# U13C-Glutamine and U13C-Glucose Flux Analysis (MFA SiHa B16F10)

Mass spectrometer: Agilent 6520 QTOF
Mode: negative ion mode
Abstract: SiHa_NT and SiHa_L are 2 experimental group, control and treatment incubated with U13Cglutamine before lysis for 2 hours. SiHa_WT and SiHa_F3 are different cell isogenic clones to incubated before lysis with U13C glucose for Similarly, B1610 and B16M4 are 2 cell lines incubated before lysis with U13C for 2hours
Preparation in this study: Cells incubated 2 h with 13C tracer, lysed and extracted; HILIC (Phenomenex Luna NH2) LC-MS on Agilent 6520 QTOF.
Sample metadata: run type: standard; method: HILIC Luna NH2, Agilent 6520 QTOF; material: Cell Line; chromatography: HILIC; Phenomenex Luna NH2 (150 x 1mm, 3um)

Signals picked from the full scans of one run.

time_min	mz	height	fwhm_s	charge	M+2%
19.01	505.000	1.6e3	22	-	-
19.01	254.907	8.7e2	12	-	-
19.01	504.878	7.7e2	23	-	-
19.01	254.958	7.5e2	23	-	-
19.03	408.011	1.3e3	14	-	-
19.03	193.051	7.7e2	12	-	-
19.03	252.923	7.7e2	13	-	-
19.05	257.925	1.7e3	38	-	-
19.05	581.364	9.6e2	32	-	-
19.05	457.295	7.8e2	15	-	-
19.06	214.911	9.4e2	9	-	-
19.06	192.023	7.5e2	23	-	-
19.08	318.149	9.9e2	41	-	-
19.08	176.977	9.5e2	12	-	-
19.08	285.098	9.4e2	10	-	-
19.08	152.930	9.4e2	47	-	-
19.10	354.859	1.0e3	7	-	-
19.10	233.049	9.3e2	13	-	-
19.11	235.179	8.4e2	50	-	-
19.13	448.266	1.0e3	18	-	-
19.13	434.289	8.9e2	7	-	-
19.15	380.903	1.3e3	21	-	-
19.15	457.288	9.5e2	21	-	-
19.15	363.205	8.4e2	24	-	-
19.15	607.379	8.0e2	28	-	-
19.16	157.123	1.0e3	20	-	-
19.16	423.270	8.9e2	12	-	-
19.16	339.898	8.3e2	31	-	-
19.16	178.893	7.7e2	8	-	-
19.16	643.358	7.5e2	21	-	-
19.18	275.016	1.3e3	57	-	-
19.20	177.037	1.1e3	10	-	-
19.20	259.020	9.1e2	12	-	-
19.20	476.310	7.6e2	13	-	-
19.23	580.817	1.0e3	17	-	-
19.23	288.909	1.0e3	15	-	-
19.23	444.941	7.4e2	6	-	-
19.25	428.839	1.5e3	38	-	-
19.25	173.076	1.3e3	74	-	-
19.25	210.928	1.0e3	28	-	-
19.25	138.934	1.0e3	15	-	-
19.25	537.806	8.3e2	31	-	-
19.26	424.560	1.6e3	9	-	-
19.26	208.070	9.9e2	83	-	-
19.26	260.921	9.4e2	36	-	-
19.26	117.928	8.1e2	21	-	-
19.26	261.128	7.9e2	12	-	-
19.28	195.033	1.8e3	48	-	-
19.28	450.288	9.3e2	43	-	-
19.28	235.182	8.5e2	19	-	-
19.28	477.294	7.3e2	16	-	-
19.30	347.211	8.5e2	70	-	-
19.31	475.302	1.5e3	50	-	-
19.31	442.869	1.0e3	21	-	-
19.31	966.991	9.9e2	14	-	-
19.31	229.013	8.2e2	8	-	-
19.33	177.897	1.3e3	34	-	-
19.35	372.967	1.3e3	17	-	-
19.35	435.277	1.1e3	92	-	-
19.35	159.893	1.1e3	72	-	-
19.35	448.267	8.8e2	23	-	-
19.35	285.049	7.6e2	24	-	-
19.35	489.300	7.4e2	11	-	-
19.36	514.945	1.4e3	144	-	-
19.38	499.847	1.0e3	23	-	-
19.38	463.283	8.4e2	25	-	-
19.38	445.294	7.3e2	14	-	-
19.40	434.541	1.5e3	8	-	-
19.40	444.935	8.8e2	12	-	-
19.40	312.984	8.3e2	26	-	-
19.41	372.970	1.7e3	41	-	-
19.41	318.888	1.7e3	27	-	-
19.41	265.002	1.2e3	14	-	-
19.41	463.277	1.1e3	17	-	-
19.41	423.275	1.1e3	31	-	-
19.41	208.068	9.6e2	31	-	-
19.41	273.007	8.4e2	10	-	-
19.41	750.132	7.9e2	14	-	-
19.43	521.022	1.2e3	13	-	-
19.43	380.906	1.2e3	18	-	-
19.43	852.083	1.1e3	25	-	-
19.43	491.038	9.4e2	7	2	-
19.43	691.971	7.8e2	19	-	-
19.43	152.932	7.3e2	15	-	-
19.45	558.063	1.3e3	53	-	-
19.45	461.055	1.1e3	22	-	-
19.45	492.523	9.7e2	26	-	-
19.45	235.179	7.9e2	26	-	-
19.46	551.010	1.3e3	9	-	-
19.46	176.977	1.2e3	23	-	-
19.46	473.528	1.2e3	24	-	-
19.46	846.070	9.6e2	23	-	-
19.46	851.079	8.7e2	17	-	-
19.48	399.097	1.4e3	22	-	-
19.48	255.234	1.2e3	6	-	-
19.48	217.102	8.6e2	23	-	-
19.48	275.884	8.4e2	12	-	-
19.48	729.153	8.2e2	23	-	-
19.48	381.089	8.1e2	17	-	-
19.48	276.929	7.4e2	10	-	-
19.50	408.016	1.4e3	18	-	-
19.50	434.293	1.2e3	56	-	-
19.50	454.034	1.1e3	12	-	-
19.50	346.054	1.1e3	7	-	-
19.50	448.274	9.0e2	9	-	-
19.50	819.102	8.3e2	12	2	-
19.53	673.063	1.4e3	25	-	-
19.53	541.503	1.4e3	23	2	-
19.53	540.516	1.1e3	23	-	-
19.53	530.028	1.1e3	23	2	-
19.53	463.275	1.0e3	16	-	-
19.53	481.530	9.1e2	20	-	-
19.53	211.078	8.3e2	76	-	-
19.53	283.264	7.7e2	37	-	-
19.55	407.550	1.7e3	22	-	-
19.55	366.936	1.6e3	41	-	-
19.55	530.021	1.4e3	14	2	-
19.55	367.016	1.1e3	11	-	-
19.55	438.960	9.7e2	28	-	-
19.55	502.025	9.4e2	23	-	-
19.55	424.550	9.0e2	8	-	-
19.55	217.101	8.3e2	58	-	-
19.55	542.001	8.2e2	12	-	-
19.55	397.034	7.9e2	7	-	-
19.55	450.295	7.6e2	11	-	-
19.56	550.505	1.5e3	17	2	-
19.56	405.556	1.2e3	17	-	-
19.58	407.547	1.6e3	15	-	-
19.58	399.092	1.5e3	9	-	-
19.58	461.287	1.3e3	18	-	-
19.58	265.004	1.2e3	41	-	-
19.58	418.915	9.4e2	27	-	-
19.58	792.104	8.7e2	26	-	-
19.60	336.025	1.6e3	26	-	-
19.60	501.528	1.4e3	19	-	-
19.60	652.046	1.0e3	22	-	-
19.60	96.969	8.6e2	19	-	-
19.61	521.015	1.3e3	9	-	-
19.61	253.021	1.2e3	91	-	-
19.61	607.384	8.2e2	33	-	-
19.61	312.986	8.0e2	23	-	-
19.63	458.921	1.8e3	21	-	-
19.63	398.541	1.6e3	19	-	-
19.63	596.821	1.3e3	17	1	-
19.63	271.098	1.2e3	30	-	-
19.63	418.922	1.1e3	8	-	-
19.63	502.838	8.0e2	33	-	-
19.63	304.918	7.5e2	40	-	-
19.65	134.972	1.3e3	55	-	-
19.65	340.962	1.3e3	9	-	-
19.65	270.887	1.2e3	34	-	-
19.65	384.967	8.7e2	34	-	-
19.65	285.045	8.1e2	14	-	-
19.65	276.877	8.1e2	8	-	-
19.65	210.997	7.4e2	9	-	-
19.66	378.528	1.2e3	25	-	-
19.66	682.790	1.1e3	43	1	-
19.66	235.112	1.0e3	17	-	-
19.66	493.314	9.1e2	64	-	-
19.68	380.543	1.2e3	16	-	-
19.68	581.366	1.1e3	54	-	-
19.68	376.856	1.1e3	39	-	-
19.68	310.988	9.5e2	6	-	-
19.68	400.886	7.9e2	10	-	-
19.68	389.042	7.5e2	9	-	-
19.70	395.548	1.3e3	15	-	-
19.70	438.950	9.5e2	9	-	-
19.70	495.514	9.2e2	14	-	-
19.70	393.540	8.8e2	23	-	-
19.70	322.931	8.4e2	6	-	-
19.70	550.507	8.3e2	6	-	-
19.71	390.252	1.7e3	175	-	-
19.71	362.049	1.3e3	41	-	-
19.71	229.012	1.2e3	28	-	-
19.71	379.535	1.1e3	20	-	-
19.71	760.077	1.1e3	20	-	-
19.71	502.834	9.4e2	7	-	-
19.71	691.973	8.3e2	20	-	-
19.73	351.862	1.1e3	61	-	-
19.73	176.977	1.0e3	13	-	-
19.73	417.528	7.7e2	7	-	-
19.75	444.942	1.0e3	19	-	-
19.75	448.274	9.8e2	33	-	-
19.75	198.953	9.5e2	79	-	-
19.75	427.027	8.6e2	8	-	-
19.75	347.213	7.8e2	8	-	-
19.76	758.062	7.7e2	26	-	-
19.78	519.991	1.7e3	21	-	-
19.78	463.999	1.6e3	21	-	-
19.78	157.123	1.2e3	46	-	-
19.78	254.955	9.9e2	7	-	-
19.78	494.940	8.2e2	41	-	-
19.78	362.045	7.9e2	10	-	-
19.80	273.004	1.0e3	7	-	-
19.80	261.129	8.7e2	46	-	-
19.81	434.970	1.0e3	53	-	-
19.81	516.802	8.1e2	7	-	-
19.83	339.897	1.1e3	25	-	-
19.83	275.880	1.1e3	59	-	-
19.83	229.014	9.8e2	12	-	-
